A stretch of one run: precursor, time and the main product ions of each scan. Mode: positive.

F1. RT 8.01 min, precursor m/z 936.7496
291.1960	2
505.3834	3
573.4536	2
575.5007	3
577.5169	20
603.4587	4
611.4583	2
629.4790	4
825.6959	2
867.7010	10
883.7404	2
885.7258	4
901.7068	4
936.7453	100

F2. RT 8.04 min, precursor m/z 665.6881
337.2756	17
338.2782	20
339.2905	17
340.2935	17
365.3074	12
366.3091	17
367.3221	14
368.3249	22
630.5543	100
648.5647	29

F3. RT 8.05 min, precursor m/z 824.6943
309.2817	8
465.3633	12
467.3747	42
491.3723	85
493.3878	9
495.4448	8
533.4203	14
549.4893	31
551.4293	12
575.5012	45
747.6153	11
789.6547	62
807.6339	27
824.6893	100

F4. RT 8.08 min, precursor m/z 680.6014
381.2969	21
382.3045	30
383.3095	33
384.3206	18
385.3228	14
406.3029	20
407.3092	29
408.3209	37
409.3228	32
574.4874	19
575.4914	100
607.3968	15
663.4515	43
663.5338	10

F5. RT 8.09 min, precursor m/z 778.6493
479.3417	8
479.3738	7
505.3872	11
507.4012	8
521.4594	6
549.4871	6
561.4530	5
573.4836	4
575.5035	32
591.5001	5
603.5320	11
743.6237	9
761.6313	7
778.6462	100

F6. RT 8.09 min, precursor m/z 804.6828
491.4073	43
505.3914	49
507.4005	100
517.4236	45
533.4186	67
561.4530	31
573.4869	38
587.4719	40
589.4852	83
599.5057	25
601.5197	67
615.5009	40
769.6331	87
787.6365	88

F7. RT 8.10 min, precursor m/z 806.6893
493.4325	16
507.3721	17
509.3870	21
517.4268	22
519.4371	40
533.3870	15
535.4338	12
547.4726	25
563.4701	15
573.4855	12
575.4992	33
589.4825	25
771.6472	100
789.6653	12

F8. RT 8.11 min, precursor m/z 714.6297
285.2422	14
313.2712	17
339.2932	12
341.2906	5
387.2744	5
393.3473	4
415.3260	4
441.3536	6
523.4748	100
541.4750	5
632.5319	19
679.5691	6
679.5915	9
697.5812	31

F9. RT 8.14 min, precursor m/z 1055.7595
283.2644	3
309.2779	10
310.2706	1
630.5348	1
701.5391	4
891.5702	2
1055.7678	100

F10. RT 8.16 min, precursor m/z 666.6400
263.2364	6
367.2852	19
369.2987	64
379.2841	10
381.2985	52
393.2999	7
395.3142	51
407.3151	59
421.3328	8
547.4729	12
561.4877	100
589.5197	13
631.5573	40
649.5572	15

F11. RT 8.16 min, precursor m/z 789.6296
490.3588	4
494.3818	2
515.3693	4
549.4874	5
576.5103	3
577.5192	2
600.5150	5
603.5325	3
604.5356	27
631.5278	3
729.5338	3
771.6417	3
772.6368	6
789.6326	100

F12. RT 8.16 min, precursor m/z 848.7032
293.2133	8
519.4380	8
521.4558	19
549.4183	6
575.4280	18
575.4955	15
577.4441	7
577.5148	7
603.4631	7
605.4617	5
663.6155	5
797.6786	8
813.6518	10
848.6943	100

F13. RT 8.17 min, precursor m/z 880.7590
279.2354	5
547.4668	5
549.4849	50
563.4603	6
575.4986	5
577.5223	7
589.4775	88
591.5028	26
792.5748	9
827.7170	10
845.7171	33
862.6638	6
863.7359	9
880.7521	100

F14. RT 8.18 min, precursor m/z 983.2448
266.9982	3
281.0475	4
341.0162	5
341.0283	3
355.0647	5
356.0650	5
371.1048	12
372.0987	6
429.0910	3
430.0813	5
445.1146	4
446.1223	4
928.7172	2
983.2578	100

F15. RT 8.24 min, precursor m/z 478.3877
88.1139	97
478.3893	100

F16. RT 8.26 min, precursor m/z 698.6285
88.1135	34
309.2770	2
310.2770	3
311.2876	2
425.3297	4
549.4953	3
551.5003	6
551.5185	3
579.5321	2
638.5381	1
663.6348	1
681.4376	1
681.5846	1
698.6231	100

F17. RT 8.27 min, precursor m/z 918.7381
505.3849	3
531.4021	2
549.4912	2
575.5024	13
577.5188	5
601.4438	2
619.4561	4
627.4603	5
645.4608	4
645.4879	2
865.7015	3
883.7030	10
901.7052	10
918.7374	100

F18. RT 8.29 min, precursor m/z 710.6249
74.0991	23
88.1105	1
100.1168	1
283.2623	1
309.2826	1
415.3723	1
437.3096	1
521.4486	1
692.4734	1
692.6714	1
693.5627	4
693.5795	1
710.6277	100

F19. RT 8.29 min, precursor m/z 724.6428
88.1143	58
425.3326	2
451.3438	7
465.3922	2
493.4261	2
521.4606	3
549.4950	2
577.5195	30
605.5526	3
724.6415	100

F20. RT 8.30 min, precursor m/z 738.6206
100.1134	2
102.1295	20
155.1048	2
439.3432	3
465.3564	12
467.3777	5
493.3779	2
549.4872	63
551.5071	2
577.5251	3
605.5443	2
678.4980	2
721.5809	3
738.6312	100

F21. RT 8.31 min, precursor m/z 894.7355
463.3420	2
549.4875	21
561.4528	2
587.4675	11
589.4830	7
603.4658	5
605.4759	2
615.5000	3
621.4755	4
719.5790	5
843.7094	8
859.7029	6
877.7279	2
894.7388	100

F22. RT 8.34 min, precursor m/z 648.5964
252.2688	6
264.2693	56
282.2795	10
362.2789	2
600.6088	4
612.6081	15
630.6179	100
631.5668	3

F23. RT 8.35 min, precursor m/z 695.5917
59.0639	15
580.5374	49
695.5851	100

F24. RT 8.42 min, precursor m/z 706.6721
263.2373	6
407.3156	36
409.3318	100
435.3469	79
463.3773	8
489.3945	23
491.4093	7
517.4244	7
519.4400	23
545.4540	4
547.4751	3
573.4882	82
601.5191	35
689.5721	19

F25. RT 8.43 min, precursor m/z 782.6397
465.3910	19
481.3867	18
491.4084	50
495.4379	38
509.4116	67
521.4586	29
523.4709	51
537.4539	29
549.4852	34
551.5010	23
577.5180	100
579.5231	22
747.6510	32
765.6545	42

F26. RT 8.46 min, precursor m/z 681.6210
263.2378	5
264.2415	4
381.3005	4
382.3043	4
383.3174	34
384.3195	92
407.3172	53
408.3207	75
409.3331	5
410.3361	6
575.5042	15
576.5069	100
664.5593	3

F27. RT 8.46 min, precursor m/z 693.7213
88.1139	40
262.2537	4
266.2880	3
339.2891	4
340.2932	3
393.3383	3
394.3364	4
588.6119	4
606.6182	15
630.6186	13
648.6343	4
658.5851	19
676.5923	3
693.7237	100

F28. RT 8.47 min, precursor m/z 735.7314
88.1134	31
102.1272	1
262.2521	4
280.2623	1
549.4887	1
612.6041	1
628.6093	1
630.6180	22
634.6205	1
648.6264	9
735.7323	100

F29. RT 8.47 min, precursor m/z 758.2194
147.0650	2
207.0330	2
221.0845	4
267.0018	1
281.0537	17
326.9656	2
341.0180	9
355.0679	5
415.0387	5
429.0894	9
503.1072	12
524.4730	1
739.6514	2
758.2209	100

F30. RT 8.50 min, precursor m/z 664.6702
59.0638	11
262.2508	2
278.2821	3
279.2877	5
280.2900	6
549.4913	4
552.3427	2
629.5214	5
629.5479	8
646.5878	2
646.6389	16
647.5369	3
647.5599	3
664.6673	100

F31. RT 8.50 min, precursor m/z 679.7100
74.0982	16
266.2810	9
407.3117	4
574.5045	7
575.5057	7
588.5879	5
588.6122	9
606.5859	5
606.6076	9
606.6282	34
634.6387	7
643.5248	4
644.5688	7
679.7080	100

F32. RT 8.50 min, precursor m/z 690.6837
59.0624	6
287.2325	5
287.2556	4
361.2643	2
361.2820	2
369.3335	17
574.4977	2
575.4910	2
575.5084	13
602.5343	2
655.5715	4
672.5528	6
673.5712	9
690.6824	100

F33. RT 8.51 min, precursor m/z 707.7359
263.2360	4
407.3159	46
408.3195	65
409.3320	44
410.3350	58
411.3479	4
412.3492	6
433.3307	5
434.3347	8
436.3495	6
574.4915	17
601.5182	13
602.5216	100
690.5743	20

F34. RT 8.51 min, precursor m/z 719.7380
88.1137	32
266.2822	2
398.3336	1
548.4804	2
602.5260	1
604.5291	1
604.5467	2
614.6293	2
632.6365	16
659.5238	2
701.6800	1
702.5782	1
717.4423	1
719.7388	100

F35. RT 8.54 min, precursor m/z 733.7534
434.3370	8
435.3470	56
436.3521	91
437.3621	13
438.3654	21
462.3663	9
490.3971	6
518.4297	10
546.4592	8
572.4732	8
599.5055	16
600.5068	100
698.5808	7
716.5914	44

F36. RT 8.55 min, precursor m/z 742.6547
313.2767	23
397.3249	5
443.3171	3
445.3262	7
469.3266	7
519.4189	3
519.4635	6
521.4570	4
551.5001	100
660.6089	3
707.5172	6
707.5866	7
725.5078	5
742.6539	29

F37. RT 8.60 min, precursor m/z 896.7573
313.2771	2
467.3724	4
491.4070	2
505.3897	2
551.5070	20
561.4856	2
589.4824	20
605.4766	4
623.4921	2
721.5944	9
845.7154	3
861.7280	4
879.6937	1
896.7519	100

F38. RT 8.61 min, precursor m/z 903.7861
293.2107	29
574.4896	32
575.5036	39
576.5074	68
604.4656	35
605.4762	26
606.4797	57
629.4776	39
630.4791	100
632.4960	33
850.6981	24
852.7139	63
868.7077	79
886.7183	40

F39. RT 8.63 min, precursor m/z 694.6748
263.2382	8
395.3163	46
397.3314	99
407.3153	33
409.3314	47
421.3312	94
423.3459	20
435.3468	12
521.4558	10
561.4852	19
575.5026	100
579.5342	57
589.5181	81
677.5709	6

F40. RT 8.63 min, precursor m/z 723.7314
59.0644	21
88.1143	36
175.1459	6
424.3546	9
425.3672	6
426.3644	6
451.3669	5
575.5065	8
600.6169	8
618.6146	24
636.6281	8
706.5040	83
706.6060	7
723.7285	100

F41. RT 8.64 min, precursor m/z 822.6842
521.3798	22
523.3991	100
525.4164	16
531.4375	10
535.4758	18
545.4542	10
549.4656	87
551.4663	30
577.4954	17
603.5369	42
773.6165	8
787.6750	27
805.6364	7
805.6936	15

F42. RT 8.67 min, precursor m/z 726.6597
88.1135	44
467.4103	1
495.4409	4
523.4730	7
549.4817	3
726.6573	100

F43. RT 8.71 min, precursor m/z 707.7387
88.1133	42
407.3164	4
408.3193	6
409.3320	8
410.3344	7
412.3438	3
433.3377	4
434.3366	9
524.4651	6
574.4781	3
602.5201	11
620.6303	17
672.6041	4
707.7347	100

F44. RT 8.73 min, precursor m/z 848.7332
521.4609	4
535.4670	8
549.4680	18
551.4649	9
557.4553	8
561.4913	7
575.4592	18
575.4982	21
577.5018	18
589.4837	6
795.6898	5
813.6892	43
831.6707	16
848.7234	100

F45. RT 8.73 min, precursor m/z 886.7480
571.4679	10
573.4839	16
575.4977	8
589.4786	13
591.4915	4
595.4671	8
597.4830	7
599.4985	15
601.5135	6
615.4904	7
833.6971	5
851.7084	100
869.7167	7
886.7411	75

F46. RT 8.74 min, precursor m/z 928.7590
275.2007	3
595.4702	4
597.4827	3
599.5037	6
601.5191	22
611.4644	11
613.4812	12
629.4751	10
631.4871	5
875.7046	8
877.7262	21
893.7159	22
910.7443	7
928.7519	100

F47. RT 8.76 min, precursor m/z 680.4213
239.2194	8
381.2905	8
383.2966	16
383.3133	27
407.3185	62
409.3176	8
409.3356	14
439.1950	9
495.2587	24
551.3275	18
575.5065	68
607.4000	40
645.5811	10
663.4490	100

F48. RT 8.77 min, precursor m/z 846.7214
547.4379	13
549.4506	17
561.4539	7
573.4539	12
573.4886	9
574.4875	7
575.4692	17
577.5191	7
587.4736	6
661.6097	7
829.6528	8
829.6871	13
829.7121	9
846.7161	100

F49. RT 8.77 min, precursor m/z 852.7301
277.2167	4
523.4717	30
545.4530	7
549.4843	4
561.4506	19
573.4879	5
577.5216	6
589.4792	15
783.6917	2
799.6797	5
801.6941	8
817.6873	9
834.7124	4
852.7213	100

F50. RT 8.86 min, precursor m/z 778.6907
88.1136	34
467.4159	2
473.3295	1
505.3851	2
519.4346	1
521.4557	6
547.4725	4
549.4873	11
575.5013	23
577.5181	4
725.6234	1
743.6158	3
761.6204	3
778.6863	100

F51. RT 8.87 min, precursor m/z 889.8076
571.4689	4
572.4751	8
573.4868	6
574.4899	13
575.5013	5
576.5065	7
598.4909	6
599.5019	5
600.5052	12
602.5204	4
836.7195	4
853.7263	3
854.7292	100
872.7377	5

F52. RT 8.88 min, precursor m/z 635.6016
266.2850	44
267.2882	32
268.3026	2
269.3055	2
284.2959	6
285.2987	5
368.3896	12
369.3939	18
616.6455	2
617.6417	100

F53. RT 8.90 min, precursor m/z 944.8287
88.1139	4
102.1294	10
289.2157	8
307.2292	4
535.3947	12
575.5014	3
577.5179	6
601.5107	4
603.5298	27
627.4937	26
645.5007	24
834.6723	4
909.7491	100
927.7590	83

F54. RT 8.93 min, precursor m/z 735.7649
435.3463	41
436.3500	59
437.3620	45
438.3665	74
461.3621	28
462.3663	46
464.3809	26
518.4282	24
548.4733	29
550.4905	32
574.4914	29
576.5066	29
602.5208	100
718.6036	35

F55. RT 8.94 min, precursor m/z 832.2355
147.0671	3
221.0860	4
281.0521	9
341.0195	5
355.0713	28
415.0298	5
429.0912	4
503.1024	2
549.4872	3
574.5069	3
575.5030	4
600.5025	9
813.7158	4
832.2343	100

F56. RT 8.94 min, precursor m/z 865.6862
547.4730	12
548.4758	22
549.4877	24
550.4921	42
573.4869	27
574.4913	56
575.5043	19
576.5059	44
601.5163	6
602.5220	15
812.7205	9
829.7253	5
830.7305	100
848.7394	17

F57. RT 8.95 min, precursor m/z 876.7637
559.4752	8
561.4863	14
563.5037	5
573.4863	11
575.4988	11
577.5154	7
585.4852	13
587.5024	10
599.5026	8
603.4617	4
823.7195	5
841.7252	100
859.7142	8
876.7540	71

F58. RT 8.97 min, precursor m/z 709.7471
408.3179	20
409.3291	72
410.3359	83
411.3467	45
412.3499	65
435.3490	60
436.3502	100
438.3671	24
464.3810	18
524.4748	60
550.4920	33
576.5078	70
603.5295	18
604.5361	87

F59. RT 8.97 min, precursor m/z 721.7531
88.1139	33
337.2670	5
423.3738	7
424.3903	6
447.3346	4
448.3625	4
576.5185	6
580.5243	4
606.5728	5
616.5334	4
634.6533	12
686.6156	34
704.6250	9
721.7527	100

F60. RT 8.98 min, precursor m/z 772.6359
221.0818	5
262.2533	8
425.3559	7
451.3839	4
472.4533	3
474.4594	4
499.3747	4
519.4358	6
571.4660	4
601.5190	5
690.5680	7
754.7039	31
755.6224	8
772.6441	100

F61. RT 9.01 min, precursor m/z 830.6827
88.1142	8
500.4483	11
519.4393	38
521.4591	12
547.4763	15
573.4846	67
574.4886	100
575.5007	13
576.5076	10
599.5037	25
601.5181	29
602.5215	18
812.7199	39
813.6596	19

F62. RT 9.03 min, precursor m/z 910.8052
577.5164	63
593.5111	37
597.4872	16
599.5000	18
601.5158	17
611.4677	13
613.4802	32
615.5002	16
619.5280	100
637.4872	14
637.5388	24
875.7162	15
875.7604	40
893.7322	79

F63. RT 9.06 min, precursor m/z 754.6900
88.1141	33
481.3983	1
495.4391	6
523.4693	43
551.4945	5
577.5178	4
754.6848	100

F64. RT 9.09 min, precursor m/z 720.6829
300.2907	7
437.3651	7
465.3876	5
482.4469	14
520.4542	7
520.5044	72
538.5033	6
538.5199	10
548.5394	8
549.4797	12
577.5247	9
579.5361	15
605.5503	29
720.6848	100

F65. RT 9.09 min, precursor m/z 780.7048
88.1142	39
507.4019	2
521.4537	22
523.4739	3
549.4865	60
577.5156	17
763.6373	4
780.6984	100

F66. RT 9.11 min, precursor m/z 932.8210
277.2162	10
339.2901	6
533.4199	6
597.4852	6
599.5013	33
601.5184	13
603.5327	64
615.4964	100
797.6638	13
863.7385	6
879.7401	21
881.7549	63
897.7515	62
914.7752	18

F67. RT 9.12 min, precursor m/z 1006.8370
88.1125	4
303.2406	4
575.5000	6
736.6307	5
855.7319	6
895.7270	9
911.7244	12
921.7497	17
923.7596	5
955.7688	5
957.7667	13
971.8605	3
989.7936	7
1006.8348	100

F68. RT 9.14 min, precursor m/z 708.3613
337.2731	11
360.3613	14
360.3693	6
409.3409	18
411.3394	9
411.3744	6
435.3447	34
523.4696	7
575.4934	7
575.5137	7
603.5182	6
640.6284	100

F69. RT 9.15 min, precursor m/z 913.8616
277.2166	7
576.5035	8
591.4957	10
592.5002	17
600.5052	14
601.5154	15
602.5208	29
613.4797	26
614.4853	50
615.4971	17
616.5012	41
640.4977	9
878.7283	14
896.7398	100

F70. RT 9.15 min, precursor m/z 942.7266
577.5142	2
599.4988	6
601.5148	5
603.5304	3
625.5198	11
627.5342	11
629.5533	3
889.7544	3
907.7734	100
924.7888	2
925.7725	4

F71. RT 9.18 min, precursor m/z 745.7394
88.1132	69
463.3794	30
465.4020	23
471.4185	14
491.4232	12
519.4462	24
545.4578	31
573.4836	38
601.5107	10
603.5488	10
604.5349	10
727.6260	50
741.5894	21
745.7451	100

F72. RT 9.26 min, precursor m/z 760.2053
184.0806	9
431.0825	29
465.3843	7
575.5131	33
577.4914	25
577.5253	100
760.2157	29

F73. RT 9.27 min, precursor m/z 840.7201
521.4513	5
523.4719	20
524.4793	8
525.4777	6
549.4872	100
551.5025	88
565.4833	6
566.4818	18
567.4877	20
577.5177	8
594.5115	5
595.5173	7
805.7271	14
823.7322	20

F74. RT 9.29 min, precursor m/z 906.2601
355.0682	9
429.0927	10
576.5032	17
577.5135	9
578.5226	15
587.4998	9
588.4985	13
589.5190	9
590.5239	19
602.5225	23
604.5374	19
606.5037	13
870.7571	100
906.2551	67

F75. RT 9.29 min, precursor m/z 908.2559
355.0677	11
430.0797	15
431.0809	12
577.5131	32
578.5114	16
589.5126	13
590.5197	27
599.5026	11
601.5120	21
604.5377	17
634.5169	18
857.7399	11
872.7678	52
908.2592	100

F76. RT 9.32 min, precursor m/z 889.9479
575.5035	24
576.5057	46
577.5181	18
578.5209	33
589.4815	39
590.4849	73
591.4973	27
592.5000	52
601.5184	13
602.5225	30
604.5370	12
615.4971	49
616.5001	100
872.7379	92

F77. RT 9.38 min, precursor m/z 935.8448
88.1142	31
600.5068	27
602.5225	33
604.5388	22
605.5472	45
606.5528	93
615.4974	32
616.5035	74
617.5132	36
618.5178	68
882.7548	39
884.7753	99
900.7733	100
917.7977	35

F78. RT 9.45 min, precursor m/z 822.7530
102.1294	41
523.4677	4
549.4650	4
549.4943	7
551.5045	11
563.5103	5
575.4988	4
577.5261	4
591.5208	3
787.7656	3
805.6966	3
805.7391	4
805.7731	4
822.7472	100

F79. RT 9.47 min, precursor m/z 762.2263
465.3926	36
489.3800	25
491.3960	50
495.4448	100
547.4716	26
575.5054	27
577.5133	13

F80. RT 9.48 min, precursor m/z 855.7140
549.4825	74
550.4899	100
551.5135	48
558.4465	75
563.5115	40
564.4997	59
565.5118	43
566.5298	46
577.5235	65
580.5048	41
582.5185	82
600.5088	42
770.6483	46
838.6818	85

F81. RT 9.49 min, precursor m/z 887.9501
549.4905	19
550.4976	32
573.4885	31
574.4867	54
575.5056	48
576.5046	100
588.4706	25
589.4855	19
590.4903	29
602.5195	21
613.4777	24
614.4907	41
852.7079	39
870.7244	85

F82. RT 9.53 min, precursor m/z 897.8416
577.5150	19
578.5206	59
579.5256	100
580.5289	76
581.5421	6
582.5448	4
603.5358	11
604.5344	27
605.5413	51
606.5431	44
615.5021	14
862.7832	43
880.7197	5
880.7957	30

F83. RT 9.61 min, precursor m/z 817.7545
518.4270	53
519.4384	81
520.4412	100
521.4537	54
522.4574	76
544.4431	39
545.4549	36
546.4574	64
572.4735	41
574.4885	58
599.5015	46
600.5038	97
602.5197	42
800.6799	84

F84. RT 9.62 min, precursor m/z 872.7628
74.0983	10
575.5027	51
576.5052	100
577.5172	7
578.5190	13
589.4778	18
590.4856	29
591.4929	18
592.5013	32
615.4968	51
616.4984	85
617.5062	12
618.5174	25
855.7003	12

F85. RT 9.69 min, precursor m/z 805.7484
506.4267	33
507.4406	61
508.4436	100
510.4588	27
520.4420	46
532.4437	27
534.4584	39
545.4561	27
546.4576	65
548.4749	26
560.4724	36
562.4905	40
588.5061	43
788.6822	33

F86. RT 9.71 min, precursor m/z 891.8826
116.1447	17
575.5040	11
576.5034	25
577.5137	43
578.5200	82
590.4788	5
591.4984	24
592.4944	52
594.5193	5
604.5380	6
617.5118	46
618.5172	100
856.7465	11
874.7532	79

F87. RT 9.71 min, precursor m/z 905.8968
577.5220	40
592.5381	39
603.5334	42
605.5079	41
605.5484	57
606.5111	100
618.5198	67
620.5353	42
631.5566	72
632.5303	42
870.7665	40
888.7115	47
888.7759	46
905.9011	40

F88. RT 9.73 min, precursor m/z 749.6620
211.2035	4
467.4080	75
467.4331	9
493.4200	68
493.4583	5
495.4413	35
495.4654	7
521.4543	60
523.4627	5
523.4769	13
549.4857	62
551.4941	11
577.5280	28
749.6583	100

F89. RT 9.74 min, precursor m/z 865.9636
88.1134	72
116.1443	74
550.4857	31
551.5015	31
552.5022	34
576.4956	20
577.5119	46
578.5195	66
591.5023	26
592.4954	89
604.5461	28
605.5344	54
606.5394	51
848.7302	100

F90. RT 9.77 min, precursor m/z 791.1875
493.4350	67
495.4432	100
517.4185	88
517.4373	54
519.4398	84
521.4529	63
534.5143	68
545.4612	34
547.4880	62
549.4738	47
549.4982	45
552.5079	48
573.4841	86
575.4979	74

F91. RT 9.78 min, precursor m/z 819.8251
519.4387	57
520.4423	77
521.4536	80
522.4565	100
545.4547	37
546.4579	62
547.4692	69
548.4718	95
573.4859	39
574.4890	69
576.5037	65
601.5170	38
602.5200	80
802.6968	44

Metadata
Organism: Homo sapiens
This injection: material: white adipose tissue; dose: 1 uM; method: positive ion mode; time: 7 days
Study: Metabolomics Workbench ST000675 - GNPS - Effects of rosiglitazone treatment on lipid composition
